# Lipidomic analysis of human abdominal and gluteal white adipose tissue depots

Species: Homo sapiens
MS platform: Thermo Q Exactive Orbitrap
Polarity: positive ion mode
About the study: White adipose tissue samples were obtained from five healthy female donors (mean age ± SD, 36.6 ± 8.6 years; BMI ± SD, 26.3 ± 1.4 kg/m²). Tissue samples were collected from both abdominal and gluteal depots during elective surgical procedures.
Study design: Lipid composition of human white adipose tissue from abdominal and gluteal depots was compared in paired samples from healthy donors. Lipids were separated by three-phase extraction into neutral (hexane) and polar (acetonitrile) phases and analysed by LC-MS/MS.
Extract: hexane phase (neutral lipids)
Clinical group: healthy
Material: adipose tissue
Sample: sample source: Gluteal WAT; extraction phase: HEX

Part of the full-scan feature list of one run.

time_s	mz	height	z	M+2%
1526	825.6956	2.7e5	-	-
1526	932.9020	2.2e5	-	-
1526	988.8203	2.0e5	-	-
1526	1028.9564	1.4e5	-	-
1526	429.8437	8.3e4	-	-
1529	972.9333	1.1e6	1	-
1529	977.8879	6.0e5	1	-
1529	324.2174	1.0e5	-	-
1529	475.3106	8.6e4	-	-
1529	476.3298	8.6e4	-	-
1531	866.8551	5.0e5	1	-
1531	950.8603	1.4e5	-	-
1531	415.1064	8.7e4	-	-
1534	871.8097	4.0e5	1	-
1540	983.8420	8.7e5	1	27
1540	363.9305	8.7e4	-	-
1545	584.5258	3.0e5	-	-
1545	919.8901	1.5e5	-	-
1548	1007.8997	8.5e5	1	27
1548	905.7597	6.1e5	-	-
1548	923.8415	1.9e5	-	-
1548	358.2010	1.3e5	-	-
1548	587.5475	9.8e4	-	-
1548	536.8035	7.9e4	-	-
1551	879.7427	1.2e6	-	-
1551	951.8731	1.0e6	1	22
1551	853.7267	8.3e5	1	-
1551	878.7382	2.1e5	-	-
1551	464.3749	9.3e4	-	-
1551	867.7423	9.1e4	-	-
1551	924.7522	8.7e4	-	-
1551	601.5215	7.6e4	-	-
1553	826.6994	1.3e5	-	-
1553	531.4095	7.8e4	-	-
1553	725.6133	7.2e4	-	-
1559	950.9117	2.1e5	1	-
1559	298.3473	1.4e5	-	-
1561	941.8530	9.3e5	1	23
1561	981.8839	6.1e5	1	23
1561	957.8278	1.2e5	-	-
1564	920.9022	1.0e6	1	20
1564	925.8569	7.5e5	1	20
1567	585.5294	1.3e5	-	-
1570	1037.8891	2.9e5	1	-
1570	1042.9755	2.8e5	1	52
1570	694.8332	1.0e5	-	-
1570	337.2353	8.3e4	-	-
1570	340.9294	7.9e4	-	-
1572	446.8886	7.8e4	-	-
1575	799.6803	9.7e4	-	-
1575	499.9059	7.6e4	-	-
1575	307.1906	6.9e4	-	-
1578	838.7852	8.3e4	-	-
1578	371.3271	7.1e4	-	-
1581	899.8413	1.2e5	-	-
1583	894.8868	1.9e5	1	-
1583	336.2387	7.2e4	-	-
1586	1011.8733	2.3e5	1	-
1589	750.7944	1.0e5	-	-
1589	767.6602	1.0e5	-	-
1589	502.4113	9.3e4	-	-
1589	722.5943	8.6e4	-	-
1589	863.7532	7.1e4	-	-
1592	1030.9755	2.4e5	1	-
1592	415.1064	8.5e4	-	-
1594	258.1364	8.7e4	-	-
1594	281.2117	7.5e4	-	-
1597	974.9491	5.1e5	1	-
1597	979.9040	3.6e5	1	-
1597	700.2553	1.8e5	-	-
1597	652.5529	7.3e4	-	-
1600	257.1363	7.8e4	-	-
1602	969.8841	2.1e5	1	-
1602	497.8318	7.6e4	-	-
1605	964.9279	5.1e5	1	24
1605	855.8306	5.0e5	1	-
1605	388.2549	9.7e4	-	-
1608	948.9335	4.6e5	1	-
1608	1004.9592	3.1e5	1	-
1608	953.8881	2.6e5	-	-
1608	1151.1066	1.5e5	-	-
1608	665.4616	9.8e4	-	-
1608	337.2163	9.5e4	-	-
1608	773.2757	9.3e4	-	-
1608	337.2740	7.6e4	-	-
1610	1044.9912	8.1e5	1	28
1610	1049.9466	3.0e5	1	-
1610	929.8365	8.7e4	-	-
1610	885.7847	8.4e4	-	-
1610	881.8333	8.3e4	-	-
1610	868.8507	7.7e4	-	-
1613	610.1853	3.5e5	1	-
1613	698.2560	3.4e5	-	-
1613	537.5367	1.4e5	-	-
1613	648.4635	1.2e5	-	-
1613	687.2026	8.8e4	-	-
1613	861.7752	7.8e4	-	-
1616	758.2227	2.5e5	-	-
1616	626.2366	1.5e5	-	-
1616	459.3029	1.2e5	-	-
